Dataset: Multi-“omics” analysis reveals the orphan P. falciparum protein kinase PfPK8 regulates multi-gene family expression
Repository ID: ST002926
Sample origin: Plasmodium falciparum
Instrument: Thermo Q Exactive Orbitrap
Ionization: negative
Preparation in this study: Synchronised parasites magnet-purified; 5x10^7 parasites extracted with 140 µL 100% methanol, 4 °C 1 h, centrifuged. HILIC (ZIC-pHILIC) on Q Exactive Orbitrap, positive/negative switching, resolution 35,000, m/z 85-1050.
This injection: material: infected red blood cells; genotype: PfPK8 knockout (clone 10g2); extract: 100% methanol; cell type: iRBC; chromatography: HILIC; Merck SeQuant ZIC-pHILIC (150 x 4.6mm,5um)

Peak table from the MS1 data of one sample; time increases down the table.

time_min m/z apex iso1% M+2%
12.58 316.115 3.0e5 24 -
12.58 530.166 8.5e4 - -
12.58 325.184 7.4e4 - -
12.58 849.658 4.6e4 - -
12.59 96.975 3.9e5 - -
12.59 790.551 1.1e5 - -
12.59 352.092 9.3e4 - -
12.59 146.867 8.2e4 - -
12.59 702.515 5.4e4 - -
12.61 112.993 4.1e5 - -
12.61 495.192 1.2e5 - -
12.63 132.868 4.4e5 - -
12.63 165.040 3.2e5 - -
12.63 247.061 1.1e5 - -
12.63 760.514 8.9e4 - -
12.63 388.019 5.9e4 - -
12.63 460.241 5.2e4 - -
12.63 87.972 4.6e4 - -
12.64 195.976 9.0e4 - -
12.64 193.979 8.4e4 - -
12.64 181.039 6.9e4 - -
12.64 787.533 5.1e4 - -
12.66 134.865 4.1e5 - -
12.66 169.098 2.2e5 - -
12.66 132.946 1.9e5 - -
12.66 142.973 1.2e5 - -
12.66 140.976 1.1e5 - -
12.66 337.044 6.2e4 - -
12.67 130.889 1.4e5 - -
12.67 323.054 8.6e4 - -
12.67 132.886 6.8e4 - -
12.67 586.274 6.2e4 - -
12.69 528.237 3.4e5 21 -
12.69 96.922 1.4e5 - -
12.69 357.026 7.5e4 - -
12.69 144.870 6.5e4 - -
12.69 291.209 4.7e4 - -
12.71 161.057 4.5e5 - -
12.71 320.092 3.3e5 - -
12.71 112.976 3.1e5 - -
